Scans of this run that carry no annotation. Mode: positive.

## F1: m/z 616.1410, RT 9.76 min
| m/z | rel. int. |
|---|---|
| 158.961 | 34 |
| 200.943 | 39 |
| 226.948 | 43 |
| 239.098 | 54 |
| 241.094 | 65 |
| 286.013 | 53 |
| 300.063 | 44 |
| 301.062 | 100 |
| 302.062 | 51 |
| 306.024 | 35 |
| 356.071 | 40 |
| 357.070 | 89 |
| 420.982 | 34 |
| 613.473 | 42 |

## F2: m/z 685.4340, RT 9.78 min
| m/z | rel. int. |
|---|---|
| 685.434 | 100 |

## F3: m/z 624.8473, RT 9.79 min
| m/z | rel. int. |
|---|---|
| 158.967 | 6 |
| 216.920 | 19 |
| 226.953 | 18 |
| 393.974 | 10 |
| 413.971 | 8 |
| 455.995 | 5 |
| 477.976 | 6 |
| 540.007 | 22 |
| 558.022 | 6 |
| 560.264 | 9 |
| 621.911 | 6 |
| 622.028 | 100 |
| 622.975 | 5 |
| 623.031 | 23 |

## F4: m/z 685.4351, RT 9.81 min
| m/z | rel. int. |
|---|---|
| 685.435 | 100 |

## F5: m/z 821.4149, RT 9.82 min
| m/z | rel. int. |
|---|---|
| 226.955 | 8 |
| 685.435 | 100 |
| 686.442 | 55 |
| 687.447 | 14 |

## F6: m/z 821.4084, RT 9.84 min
| m/z | rel. int. |
|---|---|
| 158.968 | 5 |
| 216.924 | 8 |
| 226.952 | 13 |
| 685.432 | 100 |
| 686.448 | 44 |
| 687.404 | 4 |
| 687.460 | 9 |

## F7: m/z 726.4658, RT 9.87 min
| m/z | rel. int. |
|---|---|
| 685.434 | 100 |
| 686.438 | 42 |
| 687.444 | 11 |

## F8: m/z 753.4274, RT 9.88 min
| m/z | rel. int. |
|---|---|
| 158.964 | 17 |
| 200.951 | 6 |
| 216.923 | 30 |
| 218.922 | 12 |
| 226.953 | 25 |
| 352.872 | 7 |
| 352.904 | 7 |
| 410.842 | 8 |
| 616.499 | 7 |
| 685.292 | 8 |
| 685.437 | 100 |
| 686.440 | 50 |
| 687.337 | 9 |
| 687.443 | 12 |

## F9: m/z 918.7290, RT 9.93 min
| m/z | rel. int. |
|---|---|
| 158.962 | 11 |
| 200.947 | 5 |
| 216.915 | 5 |
| 226.950 | 30 |
| 256.176 | 7 |
| 256.263 | 100 |
| 257.116 | 5 |
| 257.267 | 23 |
| 294.935 | 8 |
| 310.929 | 5 |
| 311.006 | 4 |
| 639.470 | 4 |

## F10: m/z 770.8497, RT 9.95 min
| m/z | rel. int. |
|---|---|
| 158.965 | 16 |
| 200.953 | 8 |
| 226.951 | 100 |
| 294.934 | 8 |
| 362.912 | 17 |
| 430.913 | 8 |

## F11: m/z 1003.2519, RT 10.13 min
| m/z | rel. int. |
|---|---|
| 226.952 | 15 |
| 299.054 | 3 |
| 301.066 | 4 |
| 355.069 | 7 |
| 356.052 | 3 |
| 359.034 | 5 |
| 360.031 | 4 |
| 362.921 | 5 |
| 372.101 | 4 |
| 373.083 | 4 |
| 430.891 | 3 |
| 430.919 | 4 |
| 445.117 | 3 |
| 1003.250 | 100 |

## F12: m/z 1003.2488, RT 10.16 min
| m/z | rel. int. |
|---|---|
| 223.062 | 3 |
| 226.952 | 12 |
| 294.938 | 2 |
| 299.059 | 5 |
| 355.071 | 6 |
| 356.069 | 4 |
| 357.062 | 3 |
| 359.027 | 5 |
| 361.030 | 4 |
| 362.922 | 3 |
| 371.102 | 3 |
| 430.081 | 3 |
| 430.912 | 3 |
| 1003.248 | 100 |

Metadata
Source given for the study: animalia
Acquired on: maXis
Preparation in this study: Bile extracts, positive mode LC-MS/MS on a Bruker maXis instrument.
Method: positive mode LC-MS/MS, maXis
Material: bile
Data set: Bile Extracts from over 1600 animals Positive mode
